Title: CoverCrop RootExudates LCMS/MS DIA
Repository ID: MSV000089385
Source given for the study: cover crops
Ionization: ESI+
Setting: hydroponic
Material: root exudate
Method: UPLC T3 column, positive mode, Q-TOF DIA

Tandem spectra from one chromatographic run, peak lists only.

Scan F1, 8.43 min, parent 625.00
m/z | height
----- | -----
123.081 | 18
149.024 | 19
185.153 | 19
207.065 | 27
265.108 | 15
328.300 | 12
447.270 | 12
489.302 | 100
490.306 | 23
491.301 | 14
497.237 | 12
547.315 | 14
619.180 | 20
621.416 | 25

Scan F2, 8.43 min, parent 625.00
m/z | height
----- | -----
123.081 | 33
149.024 | 30
185.154 | 18
207.066 | 40
265.107 | 19
328.300 | 21
347.219 | 19
447.270 | 19
489.302 | 100
490.306 | 25
491.299 | 20
497.237 | 24
619.180 | 32
621.416 | 52

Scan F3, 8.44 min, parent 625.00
m/z | height
----- | -----
123.081 | 51
149.023 | 45
207.066 | 63
265.108 | 31
328.299 | 32
347.220 | 37
447.270 | 30
489.301 | 82
491.298 | 27
497.237 | 40
617.330 | 40
619.181 | 47
621.417 | 100
622.421 | 31

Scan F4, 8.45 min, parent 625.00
m/z | height
----- | -----
123.081 | 45
149.024 | 36
207.065 | 45
265.108 | 25
328.300 | 24
347.220 | 40
447.271 | 23
489.297 | 34
497.235 | 24
533.325 | 43
617.331 | 54
619.181 | 39
621.417 | 100
622.420 | 29

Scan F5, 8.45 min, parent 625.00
m/z | height
----- | -----
109.101 | 22
121.101 | 25
123.081 | 47
133.100 | 22
149.023 | 34
207.065 | 44
311.128 | 23
328.300 | 24
347.219 | 37
533.328 | 77
617.330 | 62
619.181 | 35
621.417 | 100
622.419 | 29

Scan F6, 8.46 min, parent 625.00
m/z | height
----- | -----
121.101 | 22
123.080 | 40
133.099 | 21
149.023 | 23
185.154 | 32
207.066 | 31
311.127 | 26
347.220 | 21
533.329 | 100
534.332 | 25
617.330 | 40
619.181 | 24
621.418 | 76
622.420 | 21

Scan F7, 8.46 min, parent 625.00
m/z | height
----- | -----
109.102 | 15
119.086 | 16
121.101 | 15
123.081 | 29
185.154 | 38
207.065 | 17
305.110 | 15
311.127 | 20
423.199 | 25
533.329 | 100
534.333 | 26
617.330 | 21
621.418 | 55
622.421 | 18

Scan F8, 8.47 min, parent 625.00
m/z | height
----- | -----
109.101 | 12
119.086 | 12
121.101 | 13
123.081 | 24
133.100 | 11
185.153 | 36
207.066 | 11
305.110 | 12
311.127 | 18
423.199 | 35
533.329 | 100
534.333 | 26
621.418 | 51
622.421 | 15

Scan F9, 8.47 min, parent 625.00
m/z | height
----- | -----
109.101 | 12
119.086 | 15
121.101 | 13
123.081 | 25
185.153 | 37
203.107 | 14
276.102 | 22
305.109 | 13
311.127 | 18
423.199 | 56
533.329 | 100
534.332 | 26
621.417 | 62
622.421 | 20

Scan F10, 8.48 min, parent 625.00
m/z | height
----- | -----
119.086 | 18
121.101 | 17
123.081 | 31
175.113 | 16
185.153 | 34
203.107 | 20
276.103 | 49
311.127 | 23
423.199 | 88
424.203 | 18
533.329 | 100
534.332 | 25
621.417 | 94
622.421 | 30

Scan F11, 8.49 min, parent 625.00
m/z | height
----- | -----
119.086 | 15
121.101 | 15
123.081 | 26
175.113 | 15
185.153 | 17
203.106 | 16
276.102 | 57
305.109 | 16
311.126 | 20
423.199 | 80
424.202 | 16
533.328 | 53
621.417 | 100
622.421 | 31

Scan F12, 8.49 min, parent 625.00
m/z | height
----- | -----
105.070 | 11
119.086 | 13
121.101 | 13
123.081 | 25
203.107 | 13
276.102 | 52
305.110 | 14
311.127 | 17
328.300 | 12
423.199 | 60
424.203 | 12
533.328 | 26
621.417 | 100
622.421 | 33

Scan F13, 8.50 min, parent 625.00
m/z | height
----- | -----
119.086 | 11
121.101 | 11
123.081 | 21
133.100 | 10
276.102 | 34
305.110 | 12
311.127 | 15
328.301 | 10
423.199 | 40
533.326 | 10
547.339 | 10
577.354 | 18
621.418 | 100
622.421 | 32

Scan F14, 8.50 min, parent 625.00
m/z | height
----- | -----
109.101 | 9
119.086 | 9
121.101 | 9
123.080 | 17
276.102 | 18
305.110 | 10
311.127 | 11
328.300 | 9
423.199 | 38
547.342 | 12
577.354 | 32
578.358 | 10
621.418 | 100
622.421 | 30

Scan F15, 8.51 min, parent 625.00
m/z | height
----- | -----
119.085 | 9
123.081 | 16
185.153 | 15
203.106 | 10
305.110 | 9
311.127 | 10
328.300 | 8
423.199 | 52
424.203 | 11
547.342 | 14
577.355 | 54
578.358 | 15
621.418 | 100
622.421 | 30

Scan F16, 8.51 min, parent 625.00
m/z | height
----- | -----
119.086 | 9
123.080 | 14
175.114 | 9
185.153 | 19
203.107 | 12
311.127 | 9
381.262 | 12
423.199 | 72
424.203 | 16
547.342 | 15
577.355 | 70
578.358 | 20
621.418 | 100
622.421 | 31

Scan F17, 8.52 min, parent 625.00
m/z | height
----- | -----
119.085 | 8
123.080 | 14
175.112 | 9
185.153 | 18
203.107 | 14
311.127 | 8
381.263 | 14
423.199 | 93
424.203 | 19
547.343 | 20
577.354 | 70
578.358 | 19
621.417 | 100
622.420 | 30

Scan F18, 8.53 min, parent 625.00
m/z | height
----- | -----
119.085 | 8
123.081 | 13
175.113 | 9
185.154 | 13
203.107 | 13
381.263 | 11
423.199 | 94
424.202 | 19
425.212 | 7
547.343 | 23
577.355 | 54
578.358 | 15
621.418 | 100
622.421 | 31

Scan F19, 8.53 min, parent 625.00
m/z | height
----- | -----
119.086 | 8
123.081 | 12
175.113 | 9
203.107 | 11
381.263 | 8
423.199 | 81
424.202 | 17
547.343 | 29
548.345 | 8
577.354 | 35
578.357 | 10
621.417 | 100
622.420 | 31
623.420 | 8

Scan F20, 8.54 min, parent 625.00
m/z | height
----- | -----
119.086 | 7
121.101 | 7
123.081 | 13
328.300 | 7
335.219 | 7
391.245 | 7
423.199 | 50
424.202 | 10
547.344 | 33
548.347 | 9
577.354 | 18
621.417 | 100
622.420 | 31
623.420 | 7

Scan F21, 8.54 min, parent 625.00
m/z | height
----- | -----
119.086 | 6
121.101 | 7
123.081 | 13
200.201 | 7
328.299 | 7
335.219 | 8
391.244 | 7
423.199 | 27
547.343 | 37
548.347 | 10
577.351 | 9
621.414 | 100
622.418 | 31
623.418 | 7

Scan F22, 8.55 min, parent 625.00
m/z | height
----- | -----
123.081 | 12
185.153 | 6
200.201 | 30
328.301 | 7
335.219 | 7
389.230 | 7
391.245 | 7
423.200 | 13
447.269 | 6
547.344 | 41
548.347 | 11
549.343 | 6
621.410 | 100
622.414 | 31

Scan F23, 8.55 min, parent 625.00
m/z | height
----- | -----
88.076 | 10
102.092 | 9
123.080 | 11
185.153 | 8
200.201 | 72
201.204 | 10
335.220 | 7
389.230 | 7
391.245 | 6
423.201 | 7
547.344 | 41
548.346 | 11
621.405 | 100
622.409 | 30

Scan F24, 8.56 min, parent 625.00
m/z | height
----- | -----
88.076 | 15
102.091 | 13
123.080 | 8
185.154 | 7
200.201 | 100
201.204 | 15
335.219 | 6
347.219 | 5
389.230 | 7
423.200 | 6
547.344 | 32
548.347 | 9
621.403 | 77
622.406 | 22

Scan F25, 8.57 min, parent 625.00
m/z | height
----- | -----
88.076 | 17
102.091 | 14
116.107 | 5
123.081 | 6
200.201 | 100
201.204 | 15
347.220 | 4
389.230 | 5
423.199 | 9
547.344 | 25
548.347 | 7
621.403 | 49
622.408 | 14
623.402 | 4

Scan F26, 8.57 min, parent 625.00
m/z | height
----- | -----
88.076 | 18
102.092 | 15
116.107 | 6
123.081 | 6
200.201 | 100
201.204 | 15
347.219 | 4
389.230 | 4
423.199 | 14
429.189 | 4
547.344 | 24
548.347 | 7
621.406 | 36
622.412 | 10

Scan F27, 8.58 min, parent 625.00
m/z | height
----- | -----
88.076 | 17
102.091 | 14
116.107 | 5
123.081 | 6
200.201 | 100
201.204 | 15
330.335 | 5
358.235 | 6
423.199 | 21
424.202 | 4
547.344 | 24
548.347 | 7
621.410 | 27
622.416 | 8

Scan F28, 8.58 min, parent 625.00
m/z | height
----- | -----
88.076 | 16
102.091 | 13
116.107 | 5
123.081 | 7
200.201 | 100
201.205 | 14
330.336 | 12
358.235 | 10
423.199 | 29
424.203 | 6
547.344 | 26
548.347 | 7
621.414 | 23
622.418 | 7

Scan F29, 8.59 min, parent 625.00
m/z | height
----- | -----
88.076 | 15
102.092 | 13
119.086 | 6
123.081 | 11
200.201 | 100
201.205 | 13
330.336 | 27
358.235 | 15
423.200 | 42
424.204 | 8
547.344 | 36
548.348 | 10
621.416 | 29
622.420 | 9

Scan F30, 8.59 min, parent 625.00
m/z | height
----- | -----
88.076 | 16
102.092 | 12
123.081 | 21
200.201 | 100
201.205 | 14
330.336 | 48
358.235 | 22
381.263 | 12
403.245 | 13
423.199 | 60
547.344 | 62
548.347 | 17
621.416 | 45
622.420 | 14

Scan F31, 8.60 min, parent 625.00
m/z | height
----- | -----
121.101 | 20
123.081 | 41
200.201 | 74
330.336 | 68
358.236 | 25
381.263 | 22
403.245 | 25
423.200 | 65
425.215 | 20
509.238 | 24
547.344 | 100
548.348 | 28
621.416 | 76
622.420 | 21

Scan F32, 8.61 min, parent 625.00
m/z | height
----- | -----
121.101 | 24
123.081 | 47
200.201 | 33
330.335 | 44
347.220 | 23
389.231 | 24
403.246 | 26
423.199 | 42
447.272 | 25
505.309 | 25
509.239 | 28
547.343 | 100
548.348 | 26
621.417 | 75

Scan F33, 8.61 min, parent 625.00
m/z | height
----- | -----
107.086 | 26
109.102 | 28
121.101 | 30
123.081 | 60
347.219 | 28
389.231 | 32
403.244 | 27
429.189 | 25
447.270 | 26
449.287 | 26
509.237 | 28
547.343 | 100
548.346 | 29
621.415 | 75

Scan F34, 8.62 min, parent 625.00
m/z | height
----- | -----
105.071 | 29
109.101 | 29
119.086 | 30
121.101 | 35
123.081 | 68
328.300 | 32
335.218 | 29
347.219 | 31
389.230 | 42
429.190 | 33
447.271 | 30
449.286 | 30
547.342 | 100
621.415 | 85

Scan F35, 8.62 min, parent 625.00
m/z | height
----- | -----
107.086 | 38
109.101 | 37
119.085 | 39
121.101 | 44
123.080 | 79
135.081 | 39
328.300 | 36
347.219 | 40
389.230 | 57
429.189 | 38
447.272 | 36
449.284 | 36
547.341 | 100
621.415 | 81

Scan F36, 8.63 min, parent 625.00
m/z | height
----- | -----
95.086 | 46
109.101 | 46
119.085 | 44
121.101 | 48
123.081 | 100
135.081 | 53
389.231 | 75
391.244 | 44
425.215 | 45
447.269 | 52
449.286 | 44
505.311 | 44
547.340 | 99
621.414 | 97

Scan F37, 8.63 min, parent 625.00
m/z | height
----- | -----
107.085 | 41
109.101 | 43
119.086 | 40
121.101 | 47
123.081 | 100
135.080 | 42
343.132 | 43
389.231 | 64
391.244 | 41
423.200 | 46
425.215 | 52
447.271 | 43
547.341 | 78
621.416 | 72

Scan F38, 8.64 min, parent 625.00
m/z | height
----- | -----
95.086 | 43
109.101 | 46
119.086 | 44
121.101 | 48
123.081 | 100
242.285 | 57
343.133 | 49
389.231 | 59
423.201 | 79
425.216 | 62
447.272 | 48
505.309 | 43
547.337 | 71
621.415 | 69

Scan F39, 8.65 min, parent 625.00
m/z | height
----- | -----
105.071 | 38
109.101 | 37
119.086 | 39
121.101 | 44
123.081 | 82
133.100 | 38
242.284 | 60
343.133 | 40
359.237 | 39
389.230 | 45
423.201 | 100
425.215 | 53
447.272 | 43
621.416 | 56

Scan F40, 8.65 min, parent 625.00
m/z | height
----- | -----
105.070 | 32
109.101 | 33
121.101 | 37
123.081 | 74
242.285 | 46
343.133 | 32
359.238 | 52
389.231 | 35
423.200 | 100
425.215 | 43
447.273 | 39
511.252 | 50
547.336 | 36
621.415 | 43

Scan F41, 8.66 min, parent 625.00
m/z | height
----- | -----
105.070 | 30
109.101 | 30
121.101 | 31
123.081 | 63
133.100 | 30
242.285 | 28
305.209 | 28
343.133 | 32
359.238 | 54
423.200 | 100
425.215 | 36
447.272 | 27
511.252 | 85
621.413 | 38

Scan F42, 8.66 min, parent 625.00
m/z | height
----- | -----
105.070 | 23
109.102 | 22
119.086 | 21
121.101 | 25
123.081 | 47
305.209 | 22
343.131 | 26
359.239 | 32
423.200 | 75
425.214 | 23
447.271 | 23
511.252 | 100
512.257 | 25
621.413 | 28

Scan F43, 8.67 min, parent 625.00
m/z | height
----- | -----
109.101 | 16
119.086 | 16
121.101 | 19
123.081 | 35
343.132 | 19
359.237 | 19
389.231 | 16
423.200 | 60
425.215 | 18
447.272 | 18
505.310 | 16
511.252 | 100
512.256 | 24
621.416 | 18

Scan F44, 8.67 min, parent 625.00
m/z | height
----- | -----
105.070 | 14
107.086 | 13
109.101 | 14
121.101 | 17
123.081 | 30
305.210 | 14
343.132 | 15
359.234 | 13
423.199 | 51
447.270 | 13
449.286 | 13
511.252 | 100
512.256 | 24
621.415 | 16

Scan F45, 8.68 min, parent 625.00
m/z | height
----- | -----
105.070 | 14
107.085 | 13
109.101 | 13
121.101 | 13
123.081 | 28
343.133 | 14
389.230 | 13
423.200 | 51
425.215 | 13
433.259 | 13
449.286 | 13
511.252 | 100
512.256 | 26
621.416 | 16

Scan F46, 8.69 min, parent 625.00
m/z | height
----- | -----
105.071 | 14
107.085 | 13
109.102 | 15
121.101 | 14
123.080 | 26
133.101 | 14
135.081 | 14
389.231 | 14
423.200 | 46
425.215 | 13
505.311 | 14
511.252 | 100
512.255 | 23
621.412 | 16

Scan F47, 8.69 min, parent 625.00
m/z | height
----- | -----
107.085 | 13
109.101 | 14
119.086 | 15
121.101 | 16
123.081 | 29
135.081 | 16
389.230 | 18
423.199 | 38
433.257 | 13
447.271 | 16
511.252 | 100
512.256 | 24
619.398 | 14
621.414 | 17

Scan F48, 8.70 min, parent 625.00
m/z | height
----- | -----
105.070 | 14
119.086 | 14
121.101 | 15
123.081 | 30
135.081 | 16
317.211 | 14
387.270 | 14
389.230 | 19
423.200 | 29
447.272 | 17
491.296 | 14
511.252 | 100
512.256 | 25
621.415 | 17

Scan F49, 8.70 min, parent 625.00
m/z | height
----- | -----
105.070 | 15
107.085 | 16
121.101 | 18
123.081 | 32
317.208 | 17
387.269 | 17
389.230 | 19
423.200 | 24
433.255 | 16
447.271 | 17
505.310 | 16
511.252 | 100
512.256 | 24
621.414 | 19

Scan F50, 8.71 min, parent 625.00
m/z | height
----- | -----
105.070 | 15
107.085 | 16
121.101 | 19
123.080 | 32
317.209 | 20
387.270 | 19
389.230 | 17
423.200 | 18
447.272 | 19
449.285 | 16
511.252 | 100
512.256 | 22
619.395 | 15
621.414 | 18

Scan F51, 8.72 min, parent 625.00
m/z | height
----- | -----
107.085 | 16
109.102 | 16
121.101 | 17
123.081 | 34
298.348 | 15
317.209 | 19
387.269 | 21
389.230 | 17
423.200 | 17
447.273 | 18
505.312 | 14
511.251 | 100
512.256 | 23
621.416 | 15

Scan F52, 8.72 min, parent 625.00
m/z | height
----- | -----
109.101 | 14
121.101 | 16
123.081 | 27
317.210 | 20
387.270 | 17
389.231 | 14
423.200 | 22
447.272 | 16
461.288 | 14
491.298 | 15
505.311 | 15
511.253 | 100
512.256 | 22
621.414 | 14

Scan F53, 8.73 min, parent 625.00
m/z | height
----- | -----
107.085 | 15
109.101 | 15
121.101 | 15
123.081 | 31
192.139 | 29
317.209 | 21
387.268 | 18
423.199 | 24
447.272 | 16
491.299 | 15
505.309 | 16
511.252 | 100
512.256 | 23
621.414 | 15

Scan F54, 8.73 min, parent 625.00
m/z | height
----- | -----
121.101 | 17
123.081 | 34
164.107 | 31
192.138 | 70
317.209 | 25
335.219 | 17
423.200 | 27
433.260 | 17
447.273 | 19
449.284 | 17
491.298 | 17
505.310 | 17
511.252 | 100
512.256 | 24

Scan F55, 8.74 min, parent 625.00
m/z | height
----- | -----
107.086 | 17
121.101 | 16
123.081 | 30
135.080 | 15
164.107 | 48
192.139 | 100
290.211 | 14
317.209 | 24
335.219 | 15
423.199 | 18
447.272 | 15
505.311 | 14
511.252 | 67
512.256 | 15

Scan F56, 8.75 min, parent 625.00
m/z | height
----- | -----
107.085 | 14
109.102 | 14
121.101 | 13
123.081 | 25
135.081 | 14
164.107 | 55
192.139 | 100
193.142 | 13
290.211 | 17
317.209 | 21
447.271 | 15
449.286 | 12
505.313 | 12
511.252 | 43

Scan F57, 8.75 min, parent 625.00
m/z | height
----- | -----
107.085 | 18
109.101 | 15
123.081 | 28
135.081 | 15
164.107 | 57
187.112 | 18
192.138 | 100
290.212 | 21
317.209 | 25
351.180 | 14
433.259 | 15
447.271 | 18
451.232 | 16
511.252 | 40

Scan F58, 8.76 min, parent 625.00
m/z | height
----- | -----
107.086 | 24
109.101 | 23
123.081 | 48
164.107 | 63
187.112 | 65
192.139 | 100
315.196 | 25
317.209 | 36
351.179 | 35
433.259 | 23
447.272 | 25
451.233 | 30
491.299 | 23
511.253 | 65

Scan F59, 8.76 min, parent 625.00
m/z | height
----- | -----
107.086 | 18
121.101 | 18
123.081 | 34
164.107 | 27
187.112 | 100
192.139 | 36
315.196 | 35
317.209 | 25
351.179 | 30
389.231 | 19
447.270 | 20
451.233 | 20
491.300 | 17
511.252 | 60

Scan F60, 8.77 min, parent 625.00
m/z | height
----- | -----
107.086 | 15
109.102 | 13
121.102 | 14
123.081 | 26
187.112 | 100
188.115 | 13
315.195 | 34
317.209 | 15
351.179 | 21
389.233 | 14
417.261 | 12
447.271 | 14
505.312 | 12
511.252 | 49
